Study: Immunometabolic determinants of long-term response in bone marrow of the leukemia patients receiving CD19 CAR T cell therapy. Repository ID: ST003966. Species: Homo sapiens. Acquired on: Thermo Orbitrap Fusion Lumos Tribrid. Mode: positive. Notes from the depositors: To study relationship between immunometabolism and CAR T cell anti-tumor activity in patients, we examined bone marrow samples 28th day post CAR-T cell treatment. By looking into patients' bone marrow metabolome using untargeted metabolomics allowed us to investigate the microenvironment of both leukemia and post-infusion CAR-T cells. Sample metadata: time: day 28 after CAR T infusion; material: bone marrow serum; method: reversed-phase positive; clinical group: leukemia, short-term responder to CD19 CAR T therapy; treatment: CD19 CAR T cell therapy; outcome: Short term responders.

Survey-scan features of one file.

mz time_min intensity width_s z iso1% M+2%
1008.109 8.19 1.1e6 5 - - -
244.191 8.20 3.7e6 2 - - -
1151.392 8.21 1.8e6 5 - - -
1142.857 8.21 1.8e6 5 - - -
125.986 8.21 1.0e6 69 - - -
1086.181 8.21 1.0e6 3 - - -
1337.689 8.22 1.1e6 4 - - -
1327.757 8.22 1.0e6 5 - - -
1224.271 8.22 1.0e6 5 - - -
1008.342 8.23 9.9e5 5 - - -
1071.178 8.24 1.8e6 3 - - -
381.189 8.24 6.9e5 7 - - -
1008.403 8.27 1.1e6 3 - - -
214.253 8.27 1.0e6 4 - - -
626.354 8.28 2.8e6 2 - - -
1151.728 8.28 7.6e5 5 - - -
214.180 8.29 1.8e6 4 - - -
1150.653 8.29 8.4e5 5 - - -
286.958 8.30 1.7e6 2 - - -
284.961 8.30 1.5e6 2 - - -
1328.142 8.30 1.3e6 6 - - -
1233.494 8.30 6.9e5 5 - - -
412.285 8.31 2.7e6 2 - - -
466.316 8.31 2.1e6 2 - - -
665.246 8.31 1.2e6 7 - - -
1159.930 8.31 8.7e5 4 - - -
342.264 8.32 1.4e6 3 - - -
1159.865 8.32 1.2e6 9 - - -
1337.836 8.32 7.6e5 3 - - -
432.311 8.33 5.3e6 3 1 30 -
450.321 8.33 3.0e6 3 - - -
583.255 8.33 3.0e6 3 1 37 -
128.951 8.34 1.1e6 54 - - -
230.248 8.35 3.1e6 3 - - -
186.956 8.35 1.5e6 56 - - -
1449.320 8.35 7.9e5 4 - - -
518.322 8.36 1.0e6 37 - - -
544.337 8.37 9.6e5 26 - - -
297.186 8.37 8.7e5 24 - - -
1015.935 8.37 8.6e5 6 - - -
290.269 8.38 3.6e6 3 - - -
295.170 8.38 9.3e5 42 - - -
1079.308 8.38 8.6e5 7 - - -
1087.057 8.38 7.7e5 4 - - -
614.181 8.39 2.4e6 2 - - -
1151.191 8.39 1.3e6 3 - - -
1242.566 8.39 1.0e6 7 - - -
646.416 8.39 1.0e6 3 - - -
302.197 8.39 8.4e5 6 - - -
347.222 8.40 2.4e6 3 - - -
1159.465 8.40 9.3e5 7 - - -
381.315 8.40 8.4e5 2 - - -
558.291 8.41 1.7e6 3 - - -
261.110 8.42 1.1e6 2 - - -
1242.208 8.43 7.7e5 10 - - -
239.183 8.44 1.1e6 39 - - -
1151.059 8.47 1.0e6 5 - - -
601.266 8.50 3.7e6 2 1 38 -
368.279 8.51 4.6e6 2 - - -
299.139 8.51 1.3e6 2 - - -
605.237 8.52 1.6e6 2 - - -
356.280 8.53 2.0e6 2 - - -
344.279 8.57 4.0e6 2 - - -
1151.056 8.57 9.1e5 5 - - -
102.034 8.59 8.7e5 68 - - -
278.139 8.59 8.2e5 4 - - -
448.306 8.60 2.1e6 2 - - -
414.300 8.62 1.2e6 6 - - -
498.346 8.62 7.9e5 50 - - -
250.178 8.66 3.2e6 5 1 17 -
211.169 8.66 9.8e5 5 - - -
193.159 8.66 8.8e5 5 - - -
279.093 8.67 2.0e6 2 - - -
478.197 8.67 1.7e6 2 - - -
269.211 8.67 9.0e5 4 - - -
357.279 8.67 8.6e5 3 - - -
255.178 8.68 5.7e6 52 - - -
358.295 8.68 2.9e6 3 - - -
524.249 8.68 2.4e6 2 - - -
461.217 8.68 1.8e6 3 - - -
529.204 8.68 1.0e6 2 - - -
331.191 8.69 1.1e6 2 - - -
665.245 8.73 1.5e6 3 1 40 -
591.317 8.73 8.5e5 5 - - -
370.295 8.74 3.5e6 2 - - -
223.064 8.74 3.4e6 3 - - -
302.306 8.74 1.4e6 2 - - -
256.181 8.74 9.3e5 48 - - -
593.333 8.74 7.4e5 3 - - -
647.235 8.74 7.2e5 13 - - -
255.159 8.75 2.2e6 2 - - -
355.263 8.75 1.8e6 3 - - -
373.274 8.75 1.2e6 2 - - -
478.197 8.77 1.5e6 3 - - -
257.193 8.78 3.2e6 41 - - -
649.250 8.78 1.5e6 3 1 38 -
225.149 8.78 7.3e5 2 - - -
139.988 8.81 4.5e6 25 - - -
231.113 8.81 1.2e6 2 - - -
681.240 8.83 8.9e5 2 - - -
